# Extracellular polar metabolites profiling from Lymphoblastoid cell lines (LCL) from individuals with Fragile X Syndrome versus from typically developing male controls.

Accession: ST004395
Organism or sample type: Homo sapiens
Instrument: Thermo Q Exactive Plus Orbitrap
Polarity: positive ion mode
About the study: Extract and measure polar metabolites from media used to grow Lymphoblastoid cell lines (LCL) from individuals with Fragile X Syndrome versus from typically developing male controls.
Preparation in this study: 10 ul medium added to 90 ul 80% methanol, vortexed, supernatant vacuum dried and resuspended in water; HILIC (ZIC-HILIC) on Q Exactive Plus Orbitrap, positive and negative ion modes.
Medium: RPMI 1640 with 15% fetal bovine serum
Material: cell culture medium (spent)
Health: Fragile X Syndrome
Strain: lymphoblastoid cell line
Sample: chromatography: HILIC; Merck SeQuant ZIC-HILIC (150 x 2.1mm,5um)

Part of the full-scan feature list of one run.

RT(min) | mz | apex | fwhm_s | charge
6.48 | 81.045 | 3.3e5 | 138 | -
6.48 | 216.098 | 7.0e4 | 13 | -
6.48 | 220.133 | 5.8e4 | 36 | -
6.48 | 255.025 | 5.5e4 | 12 | -
6.48 | 181.014 | 5.2e4 | 39 | -
6.48 | 82.014 | 5.1e4 | 14 | -
6.48 | 165.102 | 5.0e4 | 20 | -
6.50 | 122.081 | 3.5e5 | 39 | -
6.50 | 175.023 | 2.8e5 | 12 | -
6.50 | 198.124 | 1.2e5 | 17 | -
6.50 | 273.048 | 1.0e5 | 14 | -
6.50 | 405.189 | 8.1e4 | 14 | -
6.50 | 231.076 | 6.1e4 | 13 | -
6.50 | 221.074 | 5.8e4 | 17 | -
6.50 | 162.907 | 5.7e4 | 23 | -
6.50 | 320.143 | 5.6e4 | 6 | -
6.50 | 126.091 | 5.4e4 | 37 | -
6.50 | 154.123 | 5.2e4 | 26 | -
6.50 | 212.212 | 5.2e4 | 12 | -
6.50 | 218.139 | 5.1e4 | 16 | -
6.50 | 101.116 | 4.6e4 | 43 | -
6.50 | 138.128 | 4.1e4 | 10 | -
6.53 | 162.050 | 3.4e5 | 13 | -
6.53 | 291.084 | 1.9e5 | 12 | -
6.53 | 216.084 | 1.2e5 | 13 | -
6.53 | 217.154 | 1.1e5 | 13 | -
6.53 | 178.107 | 9.0e4 | 35 | -
6.53 | 202.042 | 8.9e4 | 10 | -
6.53 | 158.081 | 6.9e4 | 19 | -
6.53 | 180.086 | 6.5e4 | 19 | -
6.53 | 171.138 | 6.5e4 | 37 | -
6.53 | 114.055 | 6.4e4 | 42 | -
6.53 | 222.109 | 6.2e4 | 13 | -
6.53 | 83.086 | 5.7e4 | 42 | -
6.53 | 185.184 | 5.6e4 | 39 | -
6.53 | 298.161 | 5.4e4 | 7 | -
6.53 | 452.127 | 5.4e4 | 7 | -
6.53 | 215.094 | 4.6e4 | 9 | -
6.53 | 257.056 | 4.5e4 | 12 | -
6.53 | 301.111 | 4.2e4 | 6 | -
6.53 | 127.098 | 4.1e4 | 22 | -
6.53 | 83.050 | 3.5e4 | 17 | -
6.55 | 313.066 | 1.9e5 | 12 | -
6.55 | 267.173 | 1.7e5 | 40 | -
6.55 | 315.062 | 9.4e4 | 9 | -
6.55 | 616.176 | 8.5e4 | 25 | -
6.55 | 293.080 | 8.2e4 | 10 | -
6.55 | 74.099 | 7.5e4 | 9 | -
6.55 | 260.053 | 5.4e4 | 39 | -
6.55 | 88.095 | 5.4e4 | 42 | -
6.55 | 220.040 | 5.3e4 | 14 | -
6.55 | 159.121 | 5.1e4 | 27 | -
6.55 | 246.181 | 4.5e4 | 9 | -
6.55 | 193.095 | 4.2e4 | 12 | -
6.55 | 114.980 | 3.6e4 | 9 | -
6.55 | 115.954 | 3.3e4 | 13 | -
6.57 | 256.059 | 2.0e5 | 16 | -
6.57 | 118.083 | 2.0e5 | 7 | -
6.57 | 159.113 | 1.8e5 | 27 | -
6.57 | 258.054 | 8.2e4 | 13 | -
6.57 | 112.100 | 8.0e4 | 13 | -
6.57 | 200.201 | 5.1e4 | 40 | -
6.57 | 150.112 | 5.0e4 | 13 | -
6.57 | 167.118 | 4.2e4 | 7 | -
6.57 | 112.040 | 3.9e4 | 12 | -
6.60 | 118.082 | 1.9e5 | 19 | -
6.60 | 172.097 | 7.6e4 | 43 | -
6.60 | 226.107 | 7.4e4 | 17 | -
6.60 | 113.103 | 6.9e4 | 36 | -
6.60 | 73.078 | 5.9e4 | 12 | -
6.60 | 132.981 | 5.3e4 | 42 | -
6.60 | 358.233 | 4.3e4 | 13 | -
6.60 | 190.050 | 3.9e4 | 13 | -
6.60 | 159.989 | 3.6e4 | 12 | -
6.60 | 140.038 | 3.5e4 | 13 | -
6.60 | 105.111 | 3.3e4 | 6 | -
6.60 | 240.109 | 3.3e4 | 10 | -
6.62 | 120.102 | 5.2e4 | 20 | -
6.62 | 184.108 | 5.2e4 | 39 | -
6.62 | 160.133 | 4.8e4 | 14 | -
6.65 | 289.069 | 8.3e4 | 7 | -
6.65 | 311.050 | 7.6e4 | 6 | -
6.65 | 187.108 | 7.1e4 | 13 | -
6.67 | 164.067 | 2.2e5 | 95 | -
6.67 | 306.080 | 8.8e4 | 9 | -
6.67 | 81.058 | 4.9e4 | 13 | -
6.67 | 168.113 | 4.9e4 | 40 | -
6.69 | 155.081 | 1.5e5 | 14 | -
6.69 | 145.097 | 1.4e5 | 19 | -
6.69 | 149.082 | 8.6e4 | 45 | -
6.69 | 131.090 | 7.0e4 | 22 | -
6.72 | 169.017 | 1.7e5 | 17 | -
6.72 | 341.075 | 1.1e5 | 9 | -
6.72 | 107.967 | 7.8e4 | 6 | -
6.74 | 140.126 | 1.4e5 | 52 | -
6.74 | 156.138 | 1.2e5 | 20 | -
6.77 | 309.035 | 3.6e5 | 13 | -
6.77 | 287.053 | 2.7e5 | 14 | -
6.77 | 575.128 | 2.2e5 | 14 | -
6.77 | 163.098 | 1.3e5 | 17 | -
6.79 | 368.166 | 4.3e5 | 11 | 1
6.79 | 152.082 | 2.5e5 | 20 | -
6.79 | 311.030 | 1.9e5 | 14 | -
6.79 | 402.116 | 1.8e5 | 7 | -
6.79 | 403.425 | 1.5e5 | 37 | -
6.79 | 252.048 | 1.1e5 | 9 | -
6.81 | 98.060 | 3.5e5 | 17 | -
6.81 | 337.178 | 3.2e5 | 17 | -
6.81 | 375.045 | 1.9e5 | 16 | -
6.81 | 363.057 | 1.8e5 | 9 | -
6.81 | 445.164 | 1.8e5 | 19 | -
6.81 | 327.158 | 1.5e5 | 20 | -
6.81 | 182.092 | 1.1e5 | 26 | -
6.81 | 297.079 | 9.2e4 | 16 | -
6.84 | 71.063 | 1.8e5 | 16 | -
6.84 | 185.103 | 1.6e5 | 19 | -
6.84 | 254.043 | 1.4e5 | 17 | -
6.84 | 179.126 | 1.1e5 | 66 | -
6.84 | 246.152 | 1.0e5 | 6 | -
6.84 | 71.072 | 8.9e4 | 10 | -
6.86 | 118.123 | 3.6e5 | 23 | -
6.86 | 95.049 | 3.1e5 | 11 | -
6.86 | 126.128 | 1.2e5 | 44 | -
6.86 | 183.078 | 1.2e5 | 76 | -
6.86 | 434.176 | 8.4e4 | 13 | -
6.89 | 126.103 | 3.5e5 | 16 | -
6.89 | 211.105 | 2.8e5 | 11 | -
6.89 | 235.080 | 2.4e5 | 27 | -
6.89 | 273.107 | 2.1e5 | 20 | -
6.89 | 283.132 | 2.0e5 | 10 | -
6.89 | 171.089 | 1.8e5 | 17 | -
6.89 | 155.043 | 1.6e5 | 23 | -
6.89 | 188.107 | 1.3e5 | 16 | -
6.89 | 125.038 | 1.3e5 | 39 | -
6.91 | 126.091 | 2.4e5 | 26 | -
6.91 | 121.065 | 2.1e5 | 14 | -
6.91 | 140.126 | 1.4e5 | 66 | -
6.91 | 192.074 | 1.4e5 | 26 | -
6.91 | 174.124 | 1.3e5 | 11 | -
6.91 | 152.071 | 1.2e5 | 49 | -
6.91 | 215.139 | 1.1e5 | 13 | -
6.91 | 302.159 | 9.1e4 | 9 | -
6.91 | 363.090 | 7.8e4 | 7 | -
6.93 | 118.065 | 3.0e5 | 23 | -
6.93 | 236.073 | 1.5e5 | 44 | -
6.93 | 159.113 | 1.5e5 | 72 | -
6.93 | 142.086 | 1.4e5 | 24 | -
6.93 | 96.069 | 1.1e5 | 19 | -
6.93 | 307.064 | 9.0e4 | 21 | -
6.93 | 272.258 | 7.2e4 | 39 | -
6.93 | 81.070 | 5.5e4 | 55 | -
6.96 | 115.050 | 4.3e5 | 14 | -
6.96 | 277.089 | 3.8e5 | 14 | -
6.96 | 90.055 | 2.4e5 | 7 | -
6.96 | 109.076 | 2.2e5 | 102 | -
6.96 | 175.119 | 1.2e5 | 13 | -
6.96 | 485.289 | 8.1e4 | 60 | -
6.96 | 320.053 | 7.8e4 | 10 | -
6.96 | 185.184 | 6.9e4 | 22 | -
6.98 | 153.041 | 1.1e5 | 10 | -
6.98 | 519.370 | 8.8e4 | 26 | -
6.98 | 97.040 | 8.3e4 | 22 | -
6.98 | 126.074 | 6.5e4 | 23 | -
6.98 | 72.045 | 6.5e4 | 7 | -
6.98 | 194.045 | 6.4e4 | 10 | -
6.98 | 153.066 | 6.0e4 | 9 | -
6.98 | 137.060 | 4.9e4 | 7 | -
7.00 | 160.984 | 8.1e4 | 13 | -
7.00 | 87.100 | 6.7e4 | 46 | -
7.00 | 306.190 | 6.3e4 | 13 | -
7.00 | 139.098 | 6.1e4 | 17 | -
7.00 | 165.102 | 5.9e4 | 36 | -
7.00 | 167.093 | 5.6e4 | 37 | -
7.00 | 365.105 | 5.3e4 | 6 | -
7.03 | 154.097 | 8.0e4 | 34 | -
7.03 | 290.159 | 5.7e4 | 20 | -
7.03 | 138.091 | 5.3e4 | 46 | -
7.03 | 134.071 | 4.2e4 | 7 | -
7.03 | 201.196 | 3.6e4 | 10 | -
7.03 | 131.081 | 3.6e4 | 10 | -
7.05 | 134.081 | 1.9e5 | 30 | -
7.05 | 89.060 | 6.1e4 | 53 | -
7.05 | 134.060 | 5.1e4 | 10 | -
7.08 | 126.055 | 2.7e5 | 7 | -
7.08 | 233.063 | 1.7e5 | 12 | -
7.08 | 181.008 | 1.5e5 | 12 | -
7.08 | 160.108 | 1.1e5 | 17 | -
7.08 | 117.960 | 9.1e4 | 19 | -
7.08 | 279.100 | 5.6e4 | 14 | -
7.08 | 168.064 | 5.1e4 | 7 | -
7.08 | 192.138 | 4.5e4 | 12 | -
7.08 | 98.080 | 3.3e4 | 6 | -
7.10 | 287.080 | 3.8e5 | 13 | -
7.10 | 244.097 | 2.8e5 | 16 | -
7.10 | 141.983 | 1.1e5 | 24 | -
7.10 | 261.121 | 8.5e4 | 26 | -
7.10 | 110.097 | 6.4e4 | 55 | -
7.10 | 149.082 | 6.2e4 | 49 | -
7.10 | 161.096 | 5.8e4 | 22 | -
7.10 | 165.113 | 5.3e4 | 9 | -
7.10 | 142.097 | 4.9e4 | 20 | -
7.10 | 204.123 | 4.6e4 | 29 | -
7.10 | 169.097 | 4.5e4 | 20 | -
7.10 | 616.175 | 4.2e4 | 13 | -
7.10 | 127.098 | 4.0e4 | 9 | -
7.10 | 181.097 | 2.9e4 | 6 | -
7.12 | 94.065 | 1.9e5 | 32 | -
7.12 | 161.092 | 1.6e5 | 14 | -
7.12 | 165.051 | 9.2e4 | 17 | -
7.12 | 144.927 | 9.2e4 | 12 | -
7.12 | 138.102 | 8.3e4 | 13 | -
7.12 | 279.093 | 7.9e4 | 30 | -
7.12 | 260.073 | 7.4e4 | 14 | -
7.12 | 150.091 | 7.3e4 | 32 | -
7.12 | 88.112 | 6.8e4 | 53 | -
7.12 | 251.075 | 6.6e4 | 16 | -
7.12 | 150.128 | 6.4e4 | 32 | -
7.12 | 136.048 | 6.0e4 | 10 | -
7.12 | 429.057 | 5.7e4 | 13 | -
7.12 | 212.212 | 5.6e4 | 52 | -
7.12 | 87.056 | 5.4e4 | 14 | -
7.12 | 137.071 | 5.2e4 | 52 | -
7.12 | 133.134 | 4.7e4 | 12 | -
7.12 | 216.195 | 4.3e4 | 17 | -
7.15 | 413.083 | 2.4e5 | 19 | -
7.15 | 194.117 | 2.1e5 | 152 | -
7.15 | 199.015 | 1.6e5 | 20 | -
7.15 | 89.108 | 1.2e5 | 14 | -
7.15 | 146.980 | 1.1e5 | 17 | -
7.15 | 130.097 | 7.3e4 | 24 | -
7.15 | 164.128 | 6.3e4 | 60 | -
7.15 | 165.139 | 6.0e4 | 22 | -
7.15 | 177.051 | 5.8e4 | 10 | -
7.15 | 206.103 | 5.6e4 | 11 | -
7.15 | 105.111 | 5.3e4 | 12 | -
7.15 | 103.087 | 5.1e4 | 14 | -
7.15 | 758.219 | 4.8e4 | 17 | -
7.15 | 188.092 | 4.8e4 | 14 | -
7.15 | 186.112 | 4.7e4 | 19 | -
7.15 | 232.118 | 4.7e4 | 10 | -
7.15 | 81.058 | 4.1e4 | 45 | -
7.15 | 111.067 | 3.8e4 | 14 | -
7.15 | 237.196 | 3.6e4 | 10 | -
7.17 | 162.104 | 3.1e5 | 13 | -
7.17 | 284.196 | 2.5e5 | 24 | -
7.17 | 149.060 | 8.9e4 | 17 | -
7.17 | 249.108 | 8.9e4 | 14 | -
7.17 | 281.029 | 8.7e4 | 11 | -
7.17 | 124.041 | 7.0e4 | 24 | -
7.17 | 178.035 | 5.8e4 | 32 | -
7.17 | 262.128 | 5.6e4 | 9 | -
7.17 | 113.112 | 5.5e4 | 32 | -
7.17 | 412.086 | 5.2e4 | 16 | -
7.17 | 82.014 | 4.8e4 | 9 | -
7.17 | 349.052 | 4.5e4 | 10 | -
7.17 | 215.158 | 4.3e4 | 13 | -
7.17 | 225.123 | 3.1e4 | 7 | -
7.20 | 72.082 | 4.8e4 | 16 | -
7.20 | 174.131 | 4.6e4 | 17 | -
7.20 | 166.064 | 4.2e4 | 14 | -
7.22 | 102.092 | 3.1e5 | 24 | -
7.22 | 148.042 | 1.8e5 | 16 | -
7.22 | 267.173 | 1.6e5 | 29 | -
7.22 | 198.087 | 8.9e4 | 17 | -
7.22 | 339.264 | 6.4e4 | 20 | -
7.22 | 160.152 | 5.8e4 | 40 | -
7.22 | 157.170 | 5.2e4 | 59 | -
7.22 | 174.149 | 4.1e4 | 19 | -
7.22 | 196.096 | 3.6e4 | 14 | -
7.24 | 154.086 | 2.6e5 | 21 | -
7.24 | 163.109 | 2.5e5 | 13 | -
7.24 | 392.192 | 1.9e5 | 13 | -
7.24 | 198.112 | 1.8e5 | 23 | -
7.24 | 314.084 | 1.6e5 | 14 | -
7.24 | 215.983 | 1.5e5 | 20 | -
7.24 | 103.039 | 1.2e5 | 16 | -
7.24 | 531.350 | 1.1e5 | 22 | -
7.24 | 173.092 | 8.9e4 | 17 | -
7.24 | 190.050 | 8.6e4 | 19 | -
7.24 | 148.087 | 7.9e4 | 32 | -
7.24 | 257.128 | 6.6e4 | 17 | -
7.24 | 205.090 | 6.5e4 | 17 | -
7.24 | 233.149 | 6.2e4 | 13 | -
7.24 | 200.201 | 5.3e4 | 24 | -
7.24 | 84.056 | 5.1e4 | 27 | -
7.24 | 89.073 | 4.1e4 | 10 | -
7.24 | 234.123 | 3.5e4 | 11 | -
7.27 | 337.160 | 1.9e5 | 11 | -
7.27 | 390.105 | 1.6e5 | 16 | -
7.27 | 378.248 | 9.7e4 | 9 | -
7.27 | 224.112 | 9.4e4 | 30 | -
7.27 | 217.979 | 8.0e4 | 21 | -
7.27 | 175.954 | 7.6e4 | 36 | -
7.27 | 407.075 | 7.0e4 | 14 | -
7.27 | 176.952 | 6.9e4 | 14 | -
7.27 | 226.107 | 6.9e4 | 34 | -
7.27 | 222.097 | 6.6e4 | 30 | -
7.27 | 219.071 | 6.4e4 | 11 | -
7.27 | 159.100 | 5.9e4 | 17 | -
7.27 | 183.160 | 5.2e4 | 23 | -
7.27 | 192.087 | 5.0e4 | 11 | -
7.27 | 104.037 | 4.9e4 | 36 | -
7.29 | 174.957 | 2.4e5 | 16 | -
7.29 | 186.076 | 1.4e5 | 24 | -
7.29 | 238.071 | 1.3e5 | 13 | -
7.29 | 97.029 | 1.1e5 | 20 | -
7.29 | 216.981 | 8.8e4 | 47 | -
7.29 | 190.118 | 8.7e4 | 13 | -
7.29 | 91.123 | 6.8e4 | 17 | -
7.29 | 261.988 | 6.7e4 | 19 | -
7.29 | 167.118 | 6.6e4 | 24 | -
7.29 | 211.144 | 6.5e4 | 10 | -
7.29 | 178.107 | 6.5e4 | 29 | -
7.29 | 173.047 | 6.2e4 | 10 | -
7.29 | 280.043 | 6.1e4 | 9 | -
7.29 | 163.060 | 6.0e4 | 17 | -
7.29 | 140.034 | 6.0e4 | 10 | -
7.29 | 260.058 | 5.8e4 | 7 | -
7.29 | 168.102 | 5.2e4 | 11 | -
7.29 | 307.026 | 5.1e4 | 13 | -
7.29 | 155.081 | 4.5e4 | 32 | -
7.29 | 684.201 | 4.4e4 | 33 | -
7.32 | 194.084 | 4.2e5 | 93 | -
7.32 | 85.029 | 2.8e5 | 20 | -
7.32 | 145.049 | 2.8e5 | 17 | -
7.32 | 180.102 | 2.1e5 | 20 | -
7.32 | 242.066 | 2.0e5 | 10 | -
7.32 | 188.035 | 1.4e5 | 10 | -
7.32 | 385.128 | 1.2e5 | 9 | -
7.32 | 172.096 | 1.1e5 | 32 | -
7.32 | 126.895 | 1.1e5 | 26 | -
7.32 | 226.128 | 9.7e4 | 7 | -
7.32 | 197.128 | 9.3e4 | 24 | -
7.32 | 226.071 | 7.9e4 | 10 | -
7.32 | 246.112 | 6.5e4 | 26 | -
7.32 | 216.123 | 6.5e4 | 29 | -
7.32 | 161.165 | 6.4e4 | 17 | -
7.32 | 241.118 | 5.5e4 | 9 | -
7.32 | 169.133 | 5.5e4 | 37 | -
7.32 | 210.017 | 5.3e4 | 7 | -
7.32 | 663.452 | 4.5e4 | 39 | -
7.32 | 195.113 | 4.5e4 | 7 | -
7.32 | 101.116 | 4.3e4 | 6 | -
7.32 | 184.206 | 4.0e4 | 20 | -
7.34 | 180.086 | 4.2e5 | 20 | -
7.34 | 124.897 | 1.3e5 | 21 | -
7.34 | 212.084 | 1.0e5 | 10 | -
7.34 | 75.027 | 7.3e4 | 6 | -
7.34 | 99.044 | 6.8e4 | 32 | -
7.34 | 109.029 | 5.8e4 | 11 | -
7.34 | 429.207 | 5.6e4 | 11 | -
7.34 | 170.100 | 4.3e4 | 20 | -
7.34 | 150.058 | 4.1e4 | 10 | -
7.34 | 179.092 | 4.1e4 | 26 | -
7.34 | 525.473 | 3.7e4 | 10 | -
7.36 | 149.027 | 3.5e5 | 11 | -
7.36 | 226.082 | 2.9e5 | 11 | -
7.36 | 386.145 | 2.8e5 | 11 | -
7.36 | 147.022 | 2.6e5 | 11 | -
7.36 | 127.039 | 2.0e5 | 16 | -
7.36 | 169.036 | 1.6e5 | 11 | -
7.36 | 156.102 | 1.4e5 | 17 | -
7.36 | 138.055 | 1.3e5 | 40 | -
7.36 | 212.104 | 1.0e5 | 13 | -
7.36 | 518.150 | 8.9e4 | 9 | -
7.36 | 176.105 | 8.2e4 | 11 | -
7.36 | 385.149 | 7.3e4 | 9 | -
7.36 | 203.015 | 5.3e4 | 6 | -
7.36 | 193.064 | 5.2e4 | 9 | -
7.36 | 75.094 | 5.2e4 | 55 | -
7.36 | 181.033 | 4.8e4 | 9 | -
7.36 | 149.971 | 4.7e4 | 13 | -
7.36 | 313.175 | 4.3e4 | 17 | -
7.36 | 106.053 | 3.1e4 | 22 | -
7.39 | 84.081 | 4.0e5 | 20 | -
7.39 | 214.099 | 1.3e5 | 30 | -
7.39 | 279.118 | 1.3e5 | 11 | -
7.39 | 160.060 | 9.1e4 | 9 | -
7.39 | 74.024 | 8.9e4 | 13 | -
7.39 | 172.169 | 5.9e4 | 53 | -
7.39 | 100.040 | 4.2e4 | 34 | -
7.39 | 147.973 | 4.0e4 | 17 | -
7.39 | 113.060 | 3.9e4 | 17 | -
7.39 | 127.099 | 3.6e4 | 9 | -
7.41 | 416.193 | 3.3e5 | 10 | -
7.41 | 212.105 | 8.6e4 | 23 | -
7.41 | 302.070 | 7.1e4 | 9 | -
7.41 | 72.045 | 5.1e4 | 37 | -
7.41 | 192.138 | 4.1e4 | 9 | -
7.41 | 330.102 | 3.8e4 | 7 | -
7.41 | 192.957 | 3.4e4 | 19 | -
7.43 | 191.057 | 3.0e5 | 17 | 1
7.43 | 247.057 | 1.7e5 | 10 | -
7.43 | 127.050 | 1.6e5 | 11 | -
7.43 | 256.092 | 1.5e5 | 14 | -
7.43 | 415.196 | 9.7e4 | 9 | -
7.43 | 147.076 | 5.9e4 | 19 | -
7.43 | 159.051 | 5.8e4 | 12 | -
7.43 | 98.984 | 5.5e4 | 27 | -
7.43 | 136.062 | 4.7e4 | 37 | -
